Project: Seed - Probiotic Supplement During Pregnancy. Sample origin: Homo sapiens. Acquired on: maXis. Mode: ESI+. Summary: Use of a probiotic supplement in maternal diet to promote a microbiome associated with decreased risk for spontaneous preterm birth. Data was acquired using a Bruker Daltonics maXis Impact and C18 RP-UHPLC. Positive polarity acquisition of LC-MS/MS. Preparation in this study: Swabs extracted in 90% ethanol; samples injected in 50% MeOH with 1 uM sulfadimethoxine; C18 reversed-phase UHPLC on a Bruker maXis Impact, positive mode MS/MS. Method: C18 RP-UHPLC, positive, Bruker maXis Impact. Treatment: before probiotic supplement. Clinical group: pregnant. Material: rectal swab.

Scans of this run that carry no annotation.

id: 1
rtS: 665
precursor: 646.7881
peakList:
- [87.045, 439]
- [117.093, 560]
- [174.070, 435]
- [203.091, 640]
- [232.110, 735]
- [247.047, 376]
- [313.199, 497]
- [337.106, 999]
- [389.249, 448]
- [409.268, 345]
- [409.760, 363]
- [438.285, 820]
- [447.288, 623]
- [448.291, 345]
- [563.382, 390]

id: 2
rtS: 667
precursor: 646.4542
peakList:
- [90.978, 479]
- [99.081, 372]
- [117.959, 999]
- [157.123, 506]
- [177.127, 394]
- [215.144, 350]
- [232.113, 493]
- [249.064, 479]
- [261.133, 694]
- [319.174, 358]
- [331.212, 457]
- [337.105, 842]
- [351.225, 556]
- [371.246, 417]
- [380.256, 426]
- [389.249, 515]
- [409.260, 556]
- [438.291, 524]
- [438.798, 443]
- [447.285, 609]
- [467.308, 739]
- [496.329, 452]
- [505.338, 542]
- [525.354, 502]
- [554.375, 529]
- [563.375, 448]
- [585.447, 435]
- [611.908, 376]
- [621.423, 367]
- [622.424, 385]

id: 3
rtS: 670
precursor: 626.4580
peakList:
- [117.959, 15]
- [191.958, 13]
- [299.061, 14]
- [351.965, 12]
- [354.960, 15]
- [355.072, 12]
- [393.970, 11]
- [394.972, 18]
- [415.975, 16]
- [416.976, 13]
- [456.993, 18]
- [457.992, 11]
- [458.991, 14]
- [475.999, 14]
- [476.990, 27]
- [477.991, 21]
- [478.995, 33]
- [479.998, 16]
- [540.000, 27]
- [541.007, 107]
- [542.013, 18]
- [558.009, 10]
- [559.013, 47]
- [584.018, 10]
- [622.026, 23]
- [622.911, 11]
- [623.032, 999]
- [624.034, 305]

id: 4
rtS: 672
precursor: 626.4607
peakList:
- [117.090, 14]
- [117.958, 20]
- [245.935, 10]
- [289.947, 12]
- [291.932, 10]
- [329.966, 11]
- [331.954, 13]
- [332.953, 15]
- [352.950, 14]
- [355.066, 21]
- [393.973, 28]
- [394.974, 21]
- [395.971, 16]
- [413.955, 11]
- [415.973, 18]
- [416.972, 10]
- [456.991, 40]
- [457.985, 18]
- [475.992, 15]
- [476.992, 32]
- [477.992, 22]
- [478.996, 37]
- [479.991, 10]
- [540.002, 26]
- [541.010, 143]
- [542.006, 18]
- [559.015, 24]
- [560.016, 18]
- [622.034, 30]
- [622.932, 17]
- [623.032, 999]
- [624.035, 294]

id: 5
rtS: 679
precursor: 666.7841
peakList:
- [115.961, 109]
- [117.961, 111]
- [409.257, 111]
- [438.288, 132]
- [447.295, 141]
- [619.974, 103]
- [662.463, 108]
- [663.450, 99]
- [663.488, 144]
- [664.478, 116]
- [666.785, 999]

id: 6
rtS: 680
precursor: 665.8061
peakList:
- [186.125, 452]
- [313.195, 494]
- [409.772, 476]
- [438.289, 470]
- [496.328, 630]
- [505.328, 541]
- [525.350, 517]
- [583.389, 595]
- [609.345, 512]
- [621.408, 571]
- [662.503, 482]
- [663.450, 999]

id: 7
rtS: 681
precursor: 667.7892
peakList:
- [380.239, 5]
- [667.789, 999]

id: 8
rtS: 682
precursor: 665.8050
peakList:
- [115.964, 238]
- [117.093, 215]
- [175.136, 319]
- [215.127, 197]
- [342.217, 233]
- [371.242, 195]
- [380.243, 202]
- [389.246, 260]
- [409.267, 225]
- [447.328, 195]
- [609.350, 260]
- [621.428, 273]
- [640.649, 273]
- [661.442, 266]
- [662.565, 235]
- [663.466, 999]

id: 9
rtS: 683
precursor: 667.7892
peakList:
- [666.786, 9]
- [667.119, 12]
- [667.353, 7]
- [667.455, 861]
- [667.681, 7]
- [667.789, 999]
- [667.905, 7]
- [668.005, 7]
- [668.124, 592]

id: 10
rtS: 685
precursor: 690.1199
peakList:
- [80.950, 60]
- [226.951, 61]
- [330.841, 105]
- [633.143, 55]
- [667.455, 860]
- [667.789, 999]
- [668.126, 440]
- [668.456, 372]
- [668.784, 69]
- [686.458, 145]
- [686.798, 158]
- [687.134, 100]
- [687.469, 111]

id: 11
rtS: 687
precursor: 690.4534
peakList:
- [107.966, 65]
- [129.986, 45]
- [667.453, 481]
- [667.790, 702]
- [668.121, 447]
- [668.458, 208]
- [669.123, 36]
- [675.454, 34]
- [686.449, 89]
- [686.798, 64]
- [687.134, 140]
- [687.447, 999]
- [687.810, 38]
- [688.446, 192]

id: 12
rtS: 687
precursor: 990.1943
peakList:
- [989.683, 870]
- [990.041, 48]
- [990.189, 999]
- [990.691, 790]

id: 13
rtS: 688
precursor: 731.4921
peakList:
- [69.046, 210]
- [667.445, 55]
- [686.441, 284]
- [687.444, 999]
- [688.447, 260]
- [731.491, 49]

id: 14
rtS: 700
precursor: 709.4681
peakList:
- [129.987, 59]
- [226.956, 53]
- [365.134, 87]
- [686.480, 53]
- [686.802, 913]
- [687.139, 999]
- [687.466, 404]
- [687.806, 372]
- [688.138, 203]
- [688.801, 77]
- [706.147, 54]
- [707.169, 226]
- [707.502, 79]

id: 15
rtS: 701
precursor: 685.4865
peakList:
- [115.075, 430]
- [132.986, 430]
- [172.030, 480]
- [216.923, 999]
- [380.245, 977]
- [409.268, 860]
- [467.319, 759]
- [467.814, 469]
- [525.340, 826]
- [554.370, 435]
- [621.430, 558]
- [667.792, 508]
- [681.713, 597]

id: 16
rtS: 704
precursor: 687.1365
peakList:
- [685.439, 15]
- [687.136, 999]

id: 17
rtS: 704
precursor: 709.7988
peakList:
- [216.924, 37]
- [226.957, 31]
- [686.802, 904]
- [686.978, 32]
- [687.135, 999]
- [687.472, 706]
- [687.802, 220]
- [688.139, 95]
- [688.456, 34]
- [706.140, 24]
- [706.484, 58]
- [706.706, 31]
- [706.814, 35]
- [707.165, 48]
- [707.494, 68]
- [708.183, 56]

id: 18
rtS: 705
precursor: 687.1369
peakList:
- [685.436, 11]
- [687.136, 999]

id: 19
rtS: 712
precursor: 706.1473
peakList:
- [129.987, 30]
- [216.925, 67]
- [218.926, 30]
- [226.952, 205]
- [255.937, 31]
- [265.959, 30]
- [365.135, 37]
- [686.804, 319]
- [687.141, 409]
- [687.472, 275]
- [687.809, 149]
- [688.139, 73]
- [688.477, 32]
- [706.148, 999]

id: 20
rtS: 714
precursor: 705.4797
peakList:
- [90.977, 94]
- [216.919, 74]
- [226.951, 296]
- [265.965, 93]
- [365.149, 75]
- [496.328, 64]
- [686.803, 540]
- [687.136, 374]
- [687.472, 329]
- [687.803, 203]
- [688.140, 66]
- [705.474, 999]

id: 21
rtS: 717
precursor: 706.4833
peakList:
- [90.975, 10]
- [129.986, 10]
- [158.963, 16]
- [226.951, 14]
- [365.137, 17]
- [563.376, 11]
- [686.804, 47]
- [687.138, 43]
- [687.470, 37]
- [706.482, 999]

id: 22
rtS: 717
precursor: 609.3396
peakList:
- [129.986, 69]
- [158.962, 48]
- [200.954, 52]
- [216.921, 50]
- [226.952, 128]
- [606.427, 49]
- [607.325, 351]
- [609.343, 999]

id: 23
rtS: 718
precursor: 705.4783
peakList:
- [90.978, 106]
- [158.964, 171]
- [200.949, 74]
- [216.924, 134]
- [226.951, 223]
- [265.954, 98]
- [365.135, 125]
- [686.798, 178]
- [687.141, 243]
- [687.470, 144]
- [687.803, 70]
- [705.478, 999]

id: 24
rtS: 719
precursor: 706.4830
peakList:
- [90.979, 8]
- [129.988, 10]
- [216.926, 7]
- [218.924, 7]
- [226.952, 30]
- [233.182, 6]
- [380.241, 7]
- [686.801, 14]
- [687.130, 16]
- [687.466, 11]
- [687.806, 9]
- [704.813, 7]
- [706.483, 999]

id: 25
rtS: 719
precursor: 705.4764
peakList:
- [90.977, 251]
- [158.964, 118]
- [216.925, 327]
- [218.920, 135]
- [226.952, 437]
- [365.133, 215]
- [686.801, 299]
- [687.148, 319]
- [687.465, 126]
- [705.478, 999]

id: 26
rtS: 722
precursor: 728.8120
peakList:
- [90.976, 63]
- [129.987, 73]
- [158.963, 106]
- [216.923, 200]
- [226.950, 105]
- [288.905, 55]
- [298.862, 59]
- [330.850, 54]
- [685.428, 112]
- [686.443, 74]
- [705.691, 59]
- [706.151, 799]
- [706.484, 999]
- [706.820, 514]
- [707.147, 197]
- [707.499, 101]
- [725.512, 61]

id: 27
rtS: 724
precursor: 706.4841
peakList:
- [216.920, 12]
- [218.917, 5]
- [226.949, 7]
- [686.803, 5]
- [706.484, 999]

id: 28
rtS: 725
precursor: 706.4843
peakList:
- [158.965, 5]
- [216.922, 10]
- [226.951, 12]
- [686.800, 6]
- [706.484, 999]
